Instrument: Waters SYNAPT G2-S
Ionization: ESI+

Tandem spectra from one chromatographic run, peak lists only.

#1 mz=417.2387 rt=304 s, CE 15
135.987 384
137.060 640
139.958 692
139.991 410
143.083 819
157.932 768
159.997 410
178.027 384
178.033 819
186.981 999
192.012 384
210.040 922
251.821 384
259.936 461
301.282 666
303.089 743
312.965 435
315.827 461
335.085 845
343.862 410
382.749 666
408.029 461

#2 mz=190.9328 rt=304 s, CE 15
103.007 297
122.971 250
127.057 343
135.045 999
145.106 562
163.058 450
177.028 312

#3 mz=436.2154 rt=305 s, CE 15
111.031 591
145.030 408
147.048 530
153.069 469
164.056 428
175.091 408
178.033 484
192.009 999
200.025 571
201.056 428
248.831 428
267.101 367
267.846 469
294.803 550
301.812 550
302.083 449
303.742 449
331.295 449
336.278 938
369.009 428
379.156 469
398.030 652

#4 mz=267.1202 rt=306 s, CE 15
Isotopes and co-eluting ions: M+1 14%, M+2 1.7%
132.904 440
137.029 626
147.986 542
156.886 743
156.891 686
164.941 474
165.925 457
167.915 406
179.105 576
191.067 525
194.044 525
198.143 999
207.780 610
207.875 559
212.053 440
213.023 593
225.901 474
227.941 999
242.219 626
246.007 660
259.904 576
267.118 449

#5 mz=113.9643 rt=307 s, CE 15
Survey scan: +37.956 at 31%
106.171 999

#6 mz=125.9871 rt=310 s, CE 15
106.628 502
109.672 999
112.664 435
116.204 922
116.283 384
119.813 612
120.290 461

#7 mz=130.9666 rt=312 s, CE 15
113.966 999

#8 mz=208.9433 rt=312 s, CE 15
105.034 381
128.962 412
132.905 999
133.089 509
134.139 363
139.037 472
167.915 272
196.099 490
196.122 272

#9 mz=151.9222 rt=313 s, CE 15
107.306 500
108.912 533
111.020 999

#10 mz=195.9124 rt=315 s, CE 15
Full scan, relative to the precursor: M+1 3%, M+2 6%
105.068 813
119.074 820
120.956 500
121.029 995
122.022 535
128.060 678
138.952 808
142.075 500
145.100 678
167.087 999
172.085 535
179.977 678

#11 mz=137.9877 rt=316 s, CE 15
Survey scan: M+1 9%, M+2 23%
107.347 999
118.121 758
135.010 715

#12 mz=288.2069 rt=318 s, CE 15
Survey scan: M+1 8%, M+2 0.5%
101.890 223
122.046 220
132.986 275
134.074 214
144.102 999
145.103 304
150.010 309
159.053 412
161.135 221
176.081 283
183.170 249
187.934 352
188.149 240
189.905 275
196.034 257
228.131 363
229.130 223
236.013 369
275.164 266
282.229 283
285.685 223
288.211 601

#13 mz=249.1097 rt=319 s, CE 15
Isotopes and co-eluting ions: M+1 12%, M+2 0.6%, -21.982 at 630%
105.003 77
109.065 69
119.018 73
131.912 92
132.904 216
133.915 143
139.057 94
147.981 69
148.088 118
149.905 999
151.923 116
162.988 86
167.916 98
171.995 69
178.909 200
188.153 102
190.936 139
192.083 98
196.921 110
201.989 106
216.173 82
232.129 65

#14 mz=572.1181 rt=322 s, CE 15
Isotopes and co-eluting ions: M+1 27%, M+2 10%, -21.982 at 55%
180.048 104
336.066 451
337.068 91
396.087 999
397.090 167
398.083 52
398.097 27
572.118 625

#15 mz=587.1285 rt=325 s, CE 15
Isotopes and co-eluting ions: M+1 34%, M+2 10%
176.082 125
188.969 195
240.048 141
296.066 170
306.972 241
308.000 245
320.971 195
323.818 166
333.878 121
352.029 881
358.432 183
367.101 347
367.110 999
368.107 179
370.046 233
385.091 141
411.094 219
411.102 258
412.057 836
412.087 192
412.101 163
452.057 137

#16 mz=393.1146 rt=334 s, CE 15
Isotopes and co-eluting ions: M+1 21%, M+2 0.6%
133.916 550
147.082 382
149.133 381
149.983 471
159.848 438
165.916 438
169.206 494
170.998 393
172.040 471
210.126 674
217.083 999
273.240 370
280.909 449
292.099 393
295.117 505
302.854 438
306.242 808
313.987 427
326.279 685
365.137 528
388.899 494
389.703 415

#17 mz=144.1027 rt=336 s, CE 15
103.956 437
105.070 999
115.053 963
129.073 468
133.148 812

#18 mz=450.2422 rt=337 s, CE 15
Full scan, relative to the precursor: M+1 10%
141.998 108
152.069 104
155.898 80
168.065 163
190.059 70
258.845 93
260.238 66
267.123 53
269.972 90
275.788 59
296.820 57
304.088 95
327.056 55
337.173 59
389.819 72
392.146 65
395.288 72
413.451 66
414.452 58
421.870 54
423.861 55
450.240 999

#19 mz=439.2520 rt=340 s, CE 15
133.066 466
139.005 599
189.022 549
194.003 516
217.024 383
227.119 716
256.043 416
265.142 450
267.065 483
267.158 421
293.070 383
296.831 666
299.193 500
303.087 416
312.097 533
320.131 500
338.181 383
353.191 366
383.154 999
400.139 416
402.031 633
406.221 416

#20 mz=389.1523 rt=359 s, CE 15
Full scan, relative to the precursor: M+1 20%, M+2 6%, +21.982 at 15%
109.013 115
149.026 239
150.037 603
151.041 333
152.033 105
162.011 112
178.030 999
178.035 827
178.139 132
179.019 129
186.065 125
205.082 145
220.988 148
257.092 145
278.164 122
285.083 214
304.093 129
322.872 165
343.110 132
347.225 132
350.083 201
360.100 115

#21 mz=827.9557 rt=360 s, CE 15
167.138 386
181.061 333
219.949 480
306.191 519
308.095 360
353.167 320
397.014 559
433.993 466
438.235 320
498.167 555
546.256 413
559.839 333
565.298 400
573.060 639
586.025 453
654.695 360
656.502 773
690.243 320
753.734 999
810.127 413
813.736 826
820.573 666

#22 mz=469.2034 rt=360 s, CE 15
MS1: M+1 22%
165.092 877
167.037 252
211.915 217
223.079 407
234.094 260
246.088 288
260.987 253
275.126 252
293.137 521
295.178 305
295.192 228
296.125 999
297.146 229
297.207 238
302.993 245
350.202 260
370.049 224
377.238 224
408.727 238
411.263 210
451.765 210
469.197 349

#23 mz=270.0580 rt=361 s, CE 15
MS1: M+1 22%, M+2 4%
105.033 406
105.068 440
117.071 356
119.049 439
133.067 488
136.969 356
137.869 356
139.930 422
148.024 356
149.093 440
152.059 372
167.086 610
167.915 372
168.033 677
180.080 999
187.112 593
189.966 576
209.114 405
236.060 423
237.076 474
240.033 491
254.045 576

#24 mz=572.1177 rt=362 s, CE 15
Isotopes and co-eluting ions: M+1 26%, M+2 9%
128.832 116
129.109 103
157.119 131
170.930 80
191.108 68
262.262 65
311.366 65
336.064 427
336.073 73
360.275 76
396.087 999
396.271 316
397.087 133
397.097 87
397.275 71
399.085 69
420.839 75
466.030 72
523.790 93
538.301 176
566.093 67
572.116 201

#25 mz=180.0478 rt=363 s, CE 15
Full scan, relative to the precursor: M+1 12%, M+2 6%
100.932 576
104.954 322
113.962 254
115.051 457
118.061 999
119.089 305
122.057 474
128.063 488
136.024 610
137.025 440
141.921 237
147.026 254
150.035 271

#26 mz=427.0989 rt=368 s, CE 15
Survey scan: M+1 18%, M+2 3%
107.087 441
109.981 428
150.036 480
154.063 441
183.116 558
189.091 675
193.101 454
194.068 506
218.167 441
235.101 765
241.000 558
241.136 402
251.066 999
252.069 571
253.176 480
261.036 506
284.796 753
314.054 402
315.007 700
325.056 441
389.224 609
389.233 766

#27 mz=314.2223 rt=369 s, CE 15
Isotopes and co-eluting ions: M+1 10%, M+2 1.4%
107.085 81
124.122 165
131.085 98
155.083 151
157.101 110
159.080 96
167.075 127
182.098 93
183.092 305
184.099 199
197.109 122
198.115 101
199.123 455
209.108 93
211.084 125
212.095 219
225.103 133
226.106 95
227.118 999
228.119 149
255.112 506
269.127 237

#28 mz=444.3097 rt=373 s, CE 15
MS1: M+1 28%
105.070 626
117.070 466
119.085 586
133.103 999
137.095 440
145.100 653
163.045 440
164.973 506
165.051 515
176.012 546
193.033 599
194.121 599
203.113 519
204.104 466
221.140 533
272.124 560
300.130 506
322.094 733
371.278 799
388.731 986
401.219 493
444.308 977

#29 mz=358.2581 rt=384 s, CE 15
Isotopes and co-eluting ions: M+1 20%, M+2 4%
109.011 194
121.065 173
124.022 76
147.962 48
150.037 562
151.037 81
161.133 98
175.149 52
178.032 999
179.028 53
179.035 64
179.039 60
190.084 68
206.115 123
209.076 55
225.081 43
234.111 111
281.974 53
301.153 46
323.794 45
329.067 99
358.255 61

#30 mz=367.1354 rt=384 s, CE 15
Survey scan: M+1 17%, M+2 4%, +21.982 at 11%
109.012 215
115.055 26
137.060 104
143.048 30
150.038 680
151.041 26
171.044 22
174.037 28
178.032 999
179.035 57
180.050 26
203.071 115
203.077 37
284.073 36
287.131 21
288.159 101
310.088 89
310.097 31
328.088 21
328.098 84

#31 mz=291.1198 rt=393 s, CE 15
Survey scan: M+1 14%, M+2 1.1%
105.068 705
107.050 760
110.976 779
133.063 457
137.059 931
140.057 999
145.103 962
147.119 470
160.040 745
171.117 474
181.056 542
182.096 508
183.117 610
195.071 762
205.025 457
205.134 559
207.126 542
209.098 644
248.118 728
251.096 745
267.130 661
277.159 525

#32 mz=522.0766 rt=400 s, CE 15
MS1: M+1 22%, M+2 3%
138.949 58
187.075 158
192.048 59
221.090 74
246.925 999
247.930 61
261.083 58
275.149 100
277.214 94
284.202 56
285.115 86
309.070 58
325.150 58
347.219 63
349.230 76
363.227 298
375.671 102
378.255 94
411.082 59
412.167 77
481.113 59
522.074 290

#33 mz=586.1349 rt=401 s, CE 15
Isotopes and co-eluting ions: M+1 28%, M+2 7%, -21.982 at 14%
121.063 513
182.099 430
221.157 611
286.035 416
310.129 819
334.985 430
350.092 416
355.154 430
369.189 416
392.165 472
394.198 555
399.021 527
408.229 402
410.107 708
411.103 694
412.305 652
413.277 597
463.193 458
509.930 555
521.174 500
545.263 999
546.471 416

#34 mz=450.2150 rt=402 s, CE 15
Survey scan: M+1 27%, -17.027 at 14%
105.069 154
107.085 154
119.085 285
134.108 159
135.116 168
140.000 150
145.103 309
217.035 154
229.015 154
246.027 182
260.130 192
274.182 159
275.125 461
275.161 582
277.176 999
278.172 271
295.062 257
335.154 173
377.178 154
391.189 220
409.201 159
433.149 192

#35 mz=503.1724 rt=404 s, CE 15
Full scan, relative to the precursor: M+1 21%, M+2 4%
119.051 44
131.085 44
163.097 38
167.144 43
173.133 47
211.063 37
252.237 46
268.237 47
270.173 63
283.138 48
308.164 44
316.164 38
327.139 939
327.345 39
328.137 151
328.148 94
329.172 999
329.205 63
330.177 143
391.326 56
413.259 41
471.153 41

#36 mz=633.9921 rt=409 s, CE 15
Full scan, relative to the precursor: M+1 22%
461.323 999
633.985 33
634.001 24

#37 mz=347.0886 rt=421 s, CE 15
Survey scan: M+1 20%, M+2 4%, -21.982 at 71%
110.976 74
117.067 39
132.055 28
142.104 28
155.084 33
157.103 32
189.089 52
192.114 31
203.106 31
209.089 28
214.756 32
227.092 27
229.105 30
275.089 30
280.336 29
287.895 40
289.049 41
294.018 43
297.164 31
319.064 28
327.894 27
347.089 999

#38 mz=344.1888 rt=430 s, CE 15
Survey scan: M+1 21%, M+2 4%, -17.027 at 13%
105.072 734
128.964 466
137.060 550
138.093 510
148.001 652
149.061 469
150.110 999
152.016 673
156.082 530
159.996 918
163.150 591
175.113 652
198.941 489
207.139 652
218.112 571
224.241 632
238.158 918
239.143 836
254.842 510
257.155 530
258.152 449
263.099 449

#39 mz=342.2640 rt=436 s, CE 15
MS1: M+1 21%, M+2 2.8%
100.877 507
108.137 356
121.104 265
122.135 242
163.948 333
193.049 272
210.000 318
217.774 288
226.219 999
229.827 288
243.871 318
245.749 394
252.731 288
267.152 295
273.199 462
297.174 444
298.176 363
309.190 257
314.766 424
324.131 348
329.218 333
342.261 515

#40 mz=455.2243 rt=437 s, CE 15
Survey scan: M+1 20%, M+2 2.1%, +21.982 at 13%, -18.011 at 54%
121.101 749
134.070 672
197.101 949
199.019 799
199.148 799
216.057 849
228.155 874
229.047 575
230.135 699
231.212 824
246.039 674
279.196 674
279.226 749
282.205 699
309.052 849
331.065 649
332.838 899
384.694 649
385.307 999
417.259 599
441.200 749
455.224 599

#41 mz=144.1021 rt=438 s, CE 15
144.099 999

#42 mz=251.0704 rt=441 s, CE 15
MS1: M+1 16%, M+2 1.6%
117.068 586
119.085 782
124.990 413
128.063 369
130.075 652
132.902 820
132.908 201
136.020 716
178.069 326
199.037 348
208.065 304
209.027 326
209.106 369
210.134 999
222.095 304
224.048 413
236.156 413
249.101 433

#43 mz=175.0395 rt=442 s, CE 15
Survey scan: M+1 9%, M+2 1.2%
105.069 653
133.102 692
143.071 730
151.041 692
153.066 884
157.076 999

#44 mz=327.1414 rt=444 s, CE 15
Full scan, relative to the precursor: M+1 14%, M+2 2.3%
128.063 470
131.086 372
151.000 842
168.080 386
174.866 392
190.933 627
197.095 353
197.130 842
204.821 294
209.870 411
210.877 353
214.109 490
214.147 411
216.097 294
229.873 390
267.083 294
271.079 411
282.037 372
282.136 294
290.094 392
311.317 431
327.142 999

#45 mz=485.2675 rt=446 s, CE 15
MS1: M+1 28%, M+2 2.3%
131.088 403
148.005 237
157.099 214
159.137 344
162.111 556
162.115 999
194.981 546
215.085 356
223.076 249
243.173 225
269.197 225
277.030 332
286.018 273
292.157 309
311.257 261
330.067 213
342.167 309
354.280 225
379.819 214
405.192 225
418.215 309
429.194 380

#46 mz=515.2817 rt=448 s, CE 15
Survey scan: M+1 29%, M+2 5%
194.116 91
195.776 76
200.142 62
210.013 82
295.194 64
333.404 92
339.252 999
340.260 160
343.224 76
365.720 65
394.964 67
395.084 61
398.113 67
400.151 117
433.353 61
448.141 61
459.478 85
502.030 67
504.663 88
507.584 77
510.220 86
512.306 100

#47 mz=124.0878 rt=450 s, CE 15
123.056 999

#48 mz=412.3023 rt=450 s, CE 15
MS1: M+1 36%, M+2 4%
109.014 744
113.096 311
117.071 217
121.100 226
123.014 189
128.065 236
141.021 198
147.080 189
150.038 556
170.863 217
177.128 396
178.033 999
181.099 283
197.130 424
213.163 282
222.218 217
229.056 377
267.078 207
378.330 273
395.294 273
397.145 254
401.999 264

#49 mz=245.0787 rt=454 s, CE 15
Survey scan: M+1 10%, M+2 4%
116.947 562
119.086 593
121.104 718
131.088 875
144.907 562
163.010 781
198.028 500
226.254 469
227.026 593
227.254 999
229.077 562

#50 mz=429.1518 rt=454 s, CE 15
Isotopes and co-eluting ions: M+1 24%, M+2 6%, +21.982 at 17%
132.088 364
135.013 470
135.025 411
168.079 353
197.133 449
215.108 333
232.980 431
237.157 509
255.126 313
259.989 627
268.011 725
270.797 372
306.107 372
310.137 411
312.165 764
336.194 470
337.249 450
343.016 627
353.749 490
353.954 548
371.259 999
372.096 783

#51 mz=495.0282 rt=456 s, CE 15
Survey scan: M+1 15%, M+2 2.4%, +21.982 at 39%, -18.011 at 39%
204.057 91
206.072 74
221.058 412
222.066 90
232.051 92
234.066 475
235.072 152
246.925 999
247.929 104
249.055 157
250.060 84
262.063 430
263.068 262
264.072 76
304.929 855
305.931 124
305.938 76
307.060 230
308.067 305
321.076 87
477.020 161
478.024 92

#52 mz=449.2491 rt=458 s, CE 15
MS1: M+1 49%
155.071 63
179.058 57
191.142 43
210.858 51
215.142 43
245.193 84
273.181 71
313.137 55
329.059 98
335.083 49
340.754 43
369.970 65
371.161 43
372.136 73
409.207 53
421.939 63
431.010 55
431.226 55
431.240 271
432.238 80
435.882 51
449.250 999

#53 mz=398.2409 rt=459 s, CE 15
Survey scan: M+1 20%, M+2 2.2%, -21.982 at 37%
398.241 999

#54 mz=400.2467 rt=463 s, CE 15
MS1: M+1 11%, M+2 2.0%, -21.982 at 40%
109.014 423
136.025 912
150.037 745
159.122 351
174.037 525
178.032 999
185.132 339
217.122 456
219.177 406
234.111 389
238.131 322
245.105 336
250.078 339
253.095 542
255.037 305
257.181 271
284.075 271
286.285 322
287.157 288
310.088 779
361.199 508
400.247 491

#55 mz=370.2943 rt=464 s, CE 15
140.921 679
177.015 500
191.176 756
196.968 435
197.175 423
225.165 397
260.786 410
260.910 397
288.291 474
292.814 423
295.314 423
302.872 461
304.868 448
315.737 397
328.831 999
331.363 423
333.148 500
340.145 538
348.107 474
348.268 551
367.442 474
370.300 916

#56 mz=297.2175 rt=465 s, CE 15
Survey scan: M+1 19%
115.051 638
136.018 416
141.071 389
149.910 500
178.078 999
184.946 490
214.890 583
234.085 999
255.161 555
257.925 470
270.819 943

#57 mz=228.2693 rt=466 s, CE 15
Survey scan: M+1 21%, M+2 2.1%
100.053 416
101.966 472
130.063 999
149.986 999
170.102 777
172.084 583
183.078 416
184.944 444
212.065 416
228.266 638

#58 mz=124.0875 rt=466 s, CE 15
107.061 999

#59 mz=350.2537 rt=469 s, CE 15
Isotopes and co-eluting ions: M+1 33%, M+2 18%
115.064 263
115.095 999
161.882 263
171.121 736
179.064 245
184.892 526
200.861 263
202.855 386
205.817 263
228.891 280
235.927 631
236.154 298
252.319 666
271.849 368
276.067 368
280.692 859
294.918 245
308.811 631
332.139 280
337.238 579

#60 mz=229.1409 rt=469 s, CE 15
101.965 428
117.036 571
120.158 885
123.079 511
148.086 400
150.942 453
151.088 571
174.130 999
186.908 457
191.998 400
213.069 400
224.841 657
229.139 628
